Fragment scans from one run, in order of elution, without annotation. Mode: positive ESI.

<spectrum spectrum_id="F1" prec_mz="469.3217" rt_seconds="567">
<mzs>187.1458 159.1117 145.0962 467.2920 189.1593 173.1276 233.1507 219.1693 161.1292 175.1462 177.1591 149.0940 425.3318 109.0972</mzs>
<intensities>100.0 87.1 74.8 65.6 62.4 58.6 58.4 49.5 47.6 46.1 44.7 44.5 44.3 42.6</intensities>
</spectrum>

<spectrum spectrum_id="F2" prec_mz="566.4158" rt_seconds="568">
<mzs>293.2011 227.1711 294.2054 340.2529 199.1756 453.3372 228.1742 295.2281 295.2137 267.2360 295.2066 200.1768 341.2528 154.1471</mzs>
<intensities>100.0 76.5 46.7 42.5 41.7 13.0 12.6 11.4 10.9 8.5 8.3 7.7 6.8 4.9</intensities>
</spectrum>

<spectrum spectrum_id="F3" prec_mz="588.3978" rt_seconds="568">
<mzs>588.4007 317.2016 299.1316 293.2036 180.0971 155.0661 271.2158 319.2156 208.1248 457.3091 294.2063 560.4105 253.2051 161.1258</mzs>
<intensities>100.0 39.8 36.4 34.0 27.5 18.9 18.2 16.7 9.6 9.2 8.5 8.4 8.4 8.1</intensities>
</spectrum>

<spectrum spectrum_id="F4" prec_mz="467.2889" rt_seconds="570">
<mzs>149.0933 189.1229 467.2893 173.1253 393.2475 136.0710 203.1389 149.1309 143.0850 327.1747 187.1435 150.0958 151.0724 177.1248</mzs>
<intensities>100.0 59.6 57.6 35.8 32.0 28.1 27.2 26.5 26.3 24.9 24.7 23.4 23.4 23.2</intensities>
</spectrum>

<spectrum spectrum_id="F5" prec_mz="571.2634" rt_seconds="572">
<mzs>486.1825 192.0985 338.1302 373.0995 201.0501 310.1351 155.0668 487.1869 112.0721 336.1519 339.1433 401.0935 345.1082 568.2525</mzs>
<intensities>100.0 61.2 58.0 45.7 45.5 44.6 43.1 39.8 36.1 34.6 29.6 29.3 25.8 23.1</intensities>
</spectrum>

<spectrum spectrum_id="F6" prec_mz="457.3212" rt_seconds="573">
<mzs>457.3184 201.1565 165.0870 203.1752 175.1464 205.1529 177.1582 199.1391 161.1292 149.1310 207.1685 247.1718 159.1139 123.1105</mzs>
<intensities>100.0 64.0 55.4 50.9 45.1 40.8 32.9 28.8 27.1 25.6 24.9 24.7 24.0 23.8</intensities>
</spectrum>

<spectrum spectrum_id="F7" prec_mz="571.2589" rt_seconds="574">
<mzs>155.0670 486.1804 338.1324 373.1056 201.0528 568.2531 225.0513 310.1416 336.1563 192.0957 345.1101 487.1792 251.0626 166.0842</mzs>
<intensities>100.0 96.2 65.3 54.2 52.4 46.8 46.6 44.8 43.6 41.0 40.2 37.4 36.5 36.1</intensities>
</spectrum>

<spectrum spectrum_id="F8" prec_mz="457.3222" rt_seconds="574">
<mzs>203.1754 177.1607 189.1586 175.1444 201.1590 121.0996 135.1134 147.1122 457.3166 165.0861 163.1445 123.1138 149.1300 119.0842</mzs>
<intensities>100.0 60.9 55.8 52.1 44.3 41.9 39.4 36.0 34.1 30.2 29.6 27.7 27.5 25.4</intensities>
</spectrum>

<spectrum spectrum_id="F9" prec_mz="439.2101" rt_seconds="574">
<mzs>175.1443 159.1122 201.1607 147.1143 203.1742 149.1284 107.0830 131.0838 189.1586 133.0986 187.1443 105.0670 205.1535 219.1335</mzs>
<intensities>100.0 96.0 93.1 86.4 84.0 58.5 58.3 57.5 54.2 52.6 51.6 48.1 46.5 46.0</intensities>
</spectrum>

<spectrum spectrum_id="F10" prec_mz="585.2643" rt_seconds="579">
<mzs>155.0670 317.2058 293.2013 109.0272 99.0394 127.0763 185.0908 113.0579 519.3451 313.2112 205.1012 293.1559 156.0694 209.1220</mzs>
<intensities>100.0 44.3 34.1 25.6 25.3 25.1 24.5 21.4 20.3 20.1 19.4 17.8 17.4 17.2</intensities>
</spectrum>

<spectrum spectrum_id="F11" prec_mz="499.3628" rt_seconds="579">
<mzs>499.3646 497.3458 201.1536 261.1758 105.0688 133.0950 121.0973 397.2907 496.3516 438.3227 483.3763 259.1599 347.2439 191.1033</mzs>
<intensities>100.0 22.8 21.1 16.2 12.6 11.9 11.5 11.0 10.7 10.4 10.1 9.8 9.7 9.5</intensities>
</spectrum>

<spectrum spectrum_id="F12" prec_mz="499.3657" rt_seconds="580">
<mzs>499.3653 497.3508 247.1672 121.0992 482.3125 163.0773 221.1910 149.1291 469.3597 481.3339 496.3413 323.2416 347.2518 135.1128</mzs>
<intensities>100.0 35.4 14.8 13.0 13.0 12.8 11.7 11.6 11.5 11.0 10.2 10.0 10.0 9.8</intensities>
</spectrum>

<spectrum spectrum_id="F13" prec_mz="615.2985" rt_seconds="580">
<mzs>315.1613 202.0801 327.1623 293.1998 311.1276 320.2490 316.1642 343.2149 317.2021 323.1250 203.0810 345.2299 347.2430 313.1427</mzs>
<intensities>100.0 84.6 36.6 36.5 31.8 31.1 30.2 29.1 22.9 17.6 16.4 16.2 14.1 13.5</intensities>
</spectrum>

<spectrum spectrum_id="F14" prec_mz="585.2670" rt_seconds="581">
<mzs>155.0665 317.2025 293.2050 180.0942 99.0423 299.1342 156.0708 173.0770 127.0732 301.1447 583.4382 141.1267 165.0862 402.1596</mzs>
<intensities>100.0 68.8 52.1 34.3 29.3 28.1 23.4 21.6 20.9 20.9 20.7 19.9 19.5 18.4</intensities>
</spectrum>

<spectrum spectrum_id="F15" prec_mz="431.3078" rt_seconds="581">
<mzs>287.1952 251.1750 269.1855 149.1283 139.0716 149.0949 145.0993 252.1791 157.0986 288.2000 173.0965 121.0619 183.1099 273.2137</mzs>
<intensities>100.0 65.4 55.0 51.7 44.4 36.7 33.0 30.5 28.0 21.6 21.1 20.1 20.1 20.0</intensities>
</spectrum>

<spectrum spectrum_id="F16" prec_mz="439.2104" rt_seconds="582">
<mzs>149.0929 149.1318 205.1164 189.1577 135.1156 185.1310 140.0667 201.1607 161.1265 203.1748 105.0657 187.1439 114.0891 109.1002</mzs>
<intensities>100.0 27.2 27.1 25.7 25.4 24.5 21.2 21.0 20.6 20.5 20.1 19.5 19.3 18.9</intensities>
</spectrum>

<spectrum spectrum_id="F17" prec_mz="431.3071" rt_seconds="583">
<mzs>269.1832 287.1925 139.0738 251.1743 145.1011 271.2007 157.0979 159.1113 121.0629 149.0920 255.2002 107.0807 175.1106 167.0791</mzs>
<intensities>100.0 88.9 81.9 67.7 45.2 41.3 41.2 40.7 36.1 31.2 30.4 28.3 27.0 26.9</intensities>
</spectrum>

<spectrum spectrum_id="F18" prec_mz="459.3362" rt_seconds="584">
<mzs>149.0930 165.0901 150.0972 135.1174 133.1003 457.3557 121.0972 189.1637 159.1136 457.3204 457.3416</mzs>
<intensities>100.0 13.5 12.3 11.2 6.1 5.8 5.2 5.1 5.0 4.8 4.6</intensities>
</spectrum>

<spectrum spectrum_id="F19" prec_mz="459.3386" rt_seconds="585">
<mzs>149.0930 165.0869 457.3251 136.0734 166.0883 177.1618 150.0968 109.0981 161.1272 189.1581 119.0854 121.0978 227.1799 205.1183</mzs>
<intensities>100.0 17.6 13.5 10.0 8.1 7.8 7.6 7.6 7.3 7.3 7.2 6.9 6.9 6.7</intensities>
</spectrum>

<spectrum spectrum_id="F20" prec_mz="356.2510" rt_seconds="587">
<mzs>149.1292 135.1143 121.0980 107.0837 163.1450 147.1140 109.0987 95.0846 323.2677 195.1331 177.1592 249.1805 133.0983 119.0833</mzs>
<intensities>100.0 95.7 75.3 62.1 50.5 37.9 31.4 29.6 26.4 25.1 24.7 24.7 24.3 22.3</intensities>
</spectrum>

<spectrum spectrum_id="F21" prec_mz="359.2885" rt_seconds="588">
<mzs>135.1143 149.1297 107.0836 121.0988 163.1444 109.0994 133.0993 359.2878 161.1289 147.1136 95.0838 177.1231 249.1804 195.1337</mzs>
<intensities>100.0 69.7 51.0 47.7 45.8 45.4 33.1 30.9 29.1 27.0 23.3 23.3 22.2 22.1</intensities>
</spectrum>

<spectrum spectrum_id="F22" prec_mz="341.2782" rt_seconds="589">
<mzs>135.0421 323.2651 159.1130 133.0980 161.1304 213.1569 341.2781 121.0963 109.0993 227.1790 135.1146 222.1811 171.1127 107.0847</mzs>
<intensities>100.0 44.2 34.3 30.3 26.4 25.9 25.2 24.5 21.5 17.5 17.2 16.8 16.2 16.1</intensities>
</spectrum>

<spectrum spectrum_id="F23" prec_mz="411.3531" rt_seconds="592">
<mzs>149.0930 151.0718 191.1022 150.0958 151.1023 189.1464 155.0668 149.1286 253.1847 199.1504 327.1740 130.0722 121.1004 135.0777</mzs>
<intensities>100.0 90.6 47.5 19.1 12.7 11.5 10.9 10.7 10.7 10.4 10.2 10.1 9.9 9.9</intensities>
</spectrum>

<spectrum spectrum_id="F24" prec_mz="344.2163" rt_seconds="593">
<mzs>135.0417 344.2131 136.0447 112.0743 154.1174 222.1814 109.1025 168.1328 131.0516 149.0575 196.1646 223.1798 133.0940 157.0961</mzs>
<intensities>100.0 21.1 12.9 12.0 10.4 8.0 7.3 5.7 5.4 4.8 4.8 4.7 4.4 4.3</intensities>
</spectrum>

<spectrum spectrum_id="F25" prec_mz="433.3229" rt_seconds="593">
<mzs>273.2166 271.1996 255.2047 253.1897 177.0881 137.0575 274.2198 147.1138 161.1283 272.2022 289.2097 256.2097 415.3094 433.3244</mzs>
<intensities>100.0 94.9 92.6 59.8 42.5 34.5 33.9 28.3 21.4 19.4 18.7 17.2 16.8 16.3</intensities>
</spectrum>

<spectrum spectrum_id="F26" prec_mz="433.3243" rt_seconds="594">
<mzs>271.2006 253.1893 273.2152 255.2038 289.2113 272.2057 137.0578 147.1150 159.1108 177.0871 254.1936 161.1286 191.0992 256.2122</mzs>
<intensities>100.0 84.0 38.4 37.4 23.5 23.0 21.8 21.6 18.3 17.5 17.5 15.9 14.1 13.0</intensities>
</spectrum>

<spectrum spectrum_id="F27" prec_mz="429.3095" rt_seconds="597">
<mzs>149.0941 429.3091 161.1278 150.0957 289.2136 271.1990 177.1605 151.0718 273.2132 253.1895 133.0989 159.1106 189.1222 131.0828</mzs>
<intensities>100.0 19.2 18.6 18.4 13.0 12.8 10.5 9.5 9.1 8.9 8.5 7.6 7.5 7.3</intensities>
</spectrum>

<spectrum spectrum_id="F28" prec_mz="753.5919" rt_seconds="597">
<mzs>359.2896 360.2920 341.2789 149.1297 323.2680 195.1342 135.1146 163.1454 249.1807 209.1501 263.1959 177.1608 181.1193 342.2807</mzs>
<intensities>100.0 26.7 17.3 15.1 12.5 12.5 10.8 10.1 9.2 7.9 7.6 7.0 6.4 5.7</intensities>
</spectrum>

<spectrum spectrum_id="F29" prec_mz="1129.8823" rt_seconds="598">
<mzs>359.2908 360.2926 341.2789 323.2682</mzs>
<intensities>100.0 22.4 11.7 4.2</intensities>
</spectrum>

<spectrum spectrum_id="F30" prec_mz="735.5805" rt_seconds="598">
<mzs>359.2884 360.2921 323.2665 195.1354 149.1304 163.1458 341.2763 135.1151 209.1511 177.1593 249.1800 235.1675 263.1970 95.0842</mzs>
<intensities>100.0 37.2 32.7 22.5 21.3 18.0 17.3 15.1 14.2 14.0 11.5 9.5 9.5 9.0</intensities>
</spectrum>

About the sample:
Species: Homo sapiens
Acquired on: maXis
Study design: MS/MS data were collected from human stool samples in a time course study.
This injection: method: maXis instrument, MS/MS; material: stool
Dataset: Human Stool Study from Human Stool
Accession: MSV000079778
